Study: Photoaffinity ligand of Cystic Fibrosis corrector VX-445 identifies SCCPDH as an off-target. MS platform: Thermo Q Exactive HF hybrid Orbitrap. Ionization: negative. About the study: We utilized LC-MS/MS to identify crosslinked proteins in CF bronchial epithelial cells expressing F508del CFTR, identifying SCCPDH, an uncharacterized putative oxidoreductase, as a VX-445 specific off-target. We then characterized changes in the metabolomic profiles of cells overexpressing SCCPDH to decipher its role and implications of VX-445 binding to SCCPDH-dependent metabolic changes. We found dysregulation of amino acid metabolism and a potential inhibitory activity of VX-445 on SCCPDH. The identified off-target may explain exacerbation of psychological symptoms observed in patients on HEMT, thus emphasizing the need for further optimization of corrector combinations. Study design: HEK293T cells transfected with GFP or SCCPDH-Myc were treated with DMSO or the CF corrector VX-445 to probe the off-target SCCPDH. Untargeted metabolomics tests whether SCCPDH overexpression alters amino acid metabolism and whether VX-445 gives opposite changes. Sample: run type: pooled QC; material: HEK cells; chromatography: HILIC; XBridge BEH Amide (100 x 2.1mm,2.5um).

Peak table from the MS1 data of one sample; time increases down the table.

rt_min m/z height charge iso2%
1.90 173.045 4.2e4 - -
1.91 118.022 1.7e5 - -
1.91 257.028 2.6e4 - -
1.93 158.082 1.2e5 - -
1.93 236.093 9.9e4 1 -
1.94 99.009 1.7e5 - -
1.94 233.934 1.2e5 - -
1.94 298.930 7.5e4 - -
1.94 201.996 5.0e4 - -
1.95 171.066 1.5e5 1 -
1.95 216.944 5.7e4 - -
1.95 438.026 3.7e4 - -
1.95 300.926 3.2e4 - -
1.96 178.050 8.5e4 - -
1.96 161.913 8.2e4 - -
1.96 127.076 5.4e4 - -
1.96 296.930 4.3e4 - -
1.96 195.953 3.9e4 - -
1.96 134.894 3.6e4 - -
1.96 331.002 3.4e4 - -
1.96 101.925 2.6e4 - -
1.97 165.019 9.0e4 - -
1.97 213.916 7.6e4 - -
1.97 497.168 6.2e4 1 -
1.97 487.021 4.0e4 - -
1.97 477.018 2.9e4 - -
1.97 369.018 2.8e4 - -
1.97 501.000 2.7e4 - -
1.97 245.880 2.6e4 - -
1.98 248.922 9.4e4 - -
1.98 159.886 8.2e4 - -
1.98 193.910 6.4e4 - -
1.98 197.906 5.4e4 - -
1.98 302.991 3.3e4 - -
1.98 249.849 3.2e4 - -
1.98 563.016 2.6e4 - -
1.98 116.025 2.6e4 - -
1.99 249.892 1.1e5 - -
1.99 247.899 6.1e4 - -
1.99 161.884 4.1e4 - -
1.99 115.920 3.2e4 - -
1.99 419.015 3.1e4 - -
1.99 336.879 3.1e4 - -
1.99 209.949 2.7e4 - -
1.99 93.046 1.6e5 - -
1.99 248.894 4.7e4 - -
2.00 244.897 2.0e5 - -
2.00 149.912 5.8e4 - -
2.01 231.943 4.8e4 - -
2.02 316.921 3.3e4 - -
2.02 157.050 2.6e4 - -
2.03 590.381 5.0e4 - -
2.04 243.914 4.1e4 - -
2.04 186.905 4.1e4 - -
2.04 242.961 2.7e4 - -
2.04 248.080 3.4e4 - -
2.04 316.987 3.2e4 - -
2.04 222.830 2.9e4 - -
2.05 310.967 4.0e4 - -
2.06 308.967 2.9e4 - -
2.06 132.867 1.9e5 - -
2.07 216.877 2.1e5 - -
2.07 122.893 1.3e5 - -
2.07 170.884 4.9e4 - -
2.07 168.886 1.4e5 - -
2.07 124.890 4.6e4 - -
2.07 224.909 4.2e4 - -
2.07 212.884 4.1e4 - -
2.08 181.050 1.4e5 1 -
2.08 186.897 2.7e4 - -
2.11 133.991 2.2e5 - -
2.11 134.864 1.6e5 - -
2.11 141.867 3.9e4 - -
2.11 132.867 2.3e5 - -
2.11 187.861 1.1e5 - -
2.11 189.858 7.5e4 - -
2.11 400.014 5.9e4 - -
2.11 398.014 4.4e4 - -
2.11 402.009 2.8e4 - -
2.11 143.864 2.6e4 - -
2.12 136.862 6.8e4 - -
2.12 197.808 5.4e4 - -
2.12 370.995 4.3e4 - -
2.13 188.092 1.8e5 1 -
2.13 195.810 4.5e4 - -
2.13 199.805 2.7e4 - -
2.13 103.040 1.4e5 - -
2.13 303.081 6.3e4 - -
2.13 88.040 4.4e4 - -
2.13 332.097 4.4e4 - -
2.13 152.116 3.2e4 - -
2.14 437.214 1.3e5 1 -
2.14 146.082 5.4e4 - -
2.14 80.965 4.3e4 - -
2.14 322.077 3.7e4 - -
2.14 307.096 3.4e4 - -
2.14 353.103 2.9e4 - -
2.14 459.196 2.9e4 - -
2.15 286.091 7.0e4 - -
2.15 160.935 4.6e4 - -
2.15 333.091 4.0e4 - -
2.15 445.200 3.8e4 - -
2.16 288.107 9.7e4 - -
2.16 243.103 8.9e4 - -
2.16 318.028 2.6e4 - -
2.17 332.114 6.7e4 - -
2.17 87.009 6.1e4 - -
2.17 331.117 4.8e4 - -
2.17 287.110 4.6e4 - -
2.17 129.036 3.4e4 - -
2.17 226.089 3.0e4 - -
2.18 217.050 4.5e4 - -
2.18 216.054 3.8e4 - -
2.19 106.041 1.0e5 - -
2.21 130.016 1.6e5 - -
2.21 166.050 8.0e4 - -
2.21 300.904 4.0e4 - -
2.21 302.901 2.6e4 - -
2.22 103.024 4.2e4 - -
2.23 131.013 2.3e5 - -
2.23 176.038 1.7e5 1 -
2.23 233.009 1.5e5 - -
2.23 132.015 1.1e5 - -
2.23 246.026 6.3e4 - -
2.23 201.022 5.9e4 - -
2.23 217.034 5.9e4 - -
2.23 116.999 3.8e4 - -
2.23 88.009 3.1e4 - -
2.24 202.019 1.6e5 - -
2.24 219.027 9.4e4 - -
2.24 261.042 6.4e4 - -
2.24 175.020 5.6e4 - -
2.24 247.022 4.5e4 - -
2.24 129.020 4.4e4 - -
2.24 98.061 2.8e4 - -
2.25 203.015 1.6e5 - -
2.25 263.034 6.0e4 - -
2.25 221.026 5.3e4 - -
2.25 174.024 5.3e4 1 109
2.25 133.009 3.6e4 - -
2.25 306.045 3.3e4 - -
2.25 245.030 3.3e4 - -
2.26 133.011 2.2e5 1 59
2.26 218.031 1.2e5 1 41
2.26 232.012 1.2e5 - -
2.26 262.038 9.6e4 - -
2.26 247.028 9.2e4 - -
2.26 151.022 7.9e4 - -
2.26 177.019 7.5e4 - -
2.26 276.019 3.7e4 - -
2.26 277.017 3.2e4 - -
2.27 150.026 3.4e4 - -
2.27 275.037 3.3e4 - -
2.27 274.040 3.2e4 - -
2.27 231.016 3.0e4 - -
2.27 229.037 2.8e4 - -
2.28 231.029 1.4e5 - -
2.28 89.005 1.2e5 - -
2.28 230.033 1.1e5 - -
2.28 157.015 1.0e5 - -
2.28 73.029 4.2e4 - -
2.29 573.391 2.1e5 - -
2.29 526.166 1.7e5 1 -
2.29 220.029 4.3e4 - -
2.29 137.035 3.2e4 - -
2.30 157.050 2.8e4 - -
2.30 164.983 2.8e4 - -
2.31 116.035 7.0e4 - -
2.31 574.394 6.5e4 - -
2.31 220.064 3.5e4 - -
2.32 106.041 1.8e5 - -
2.32 259.061 4.0e4 - -
2.33 145.050 9.6e4 - -
2.33 124.121 7.0e4 - -
2.33 167.127 3.0e4 - -
2.34 171.046 3.7e4 - -
2.34 138.987 2.7e4 - -
2.34 258.064 2.9e4 - -
2.34 540.331 2.8e4 - -
2.36 179.014 4.8e4 - -
2.37 132.012 2.9e4 - -
2.37 178.018 4.0e4 - -
2.38 132.867 1.4e5 - -
2.38 162.838 6.9e4 - -
2.40 160.841 6.3e4 - -
2.42 201.042 8.2e4 - -
2.42 173.045 6.8e4 - -
2.42 247.041 4.7e4 - -
2.42 246.045 4.6e4 - -
2.42 171.946 4.3e4 - -
2.42 233.004 2.7e4 - -
2.42 159.027 1.7e5 - -
2.42 133.031 1.1e5 - -
2.42 158.031 8.4e4 - -
2.42 237.005 8.3e4 - -
2.42 177.038 6.5e4 - -
2.42 274.060 5.7e4 - -
2.42 179.033 4.7e4 - -
2.42 178.920 2.7e4 - -
2.42 275.056 7.6e4 - -
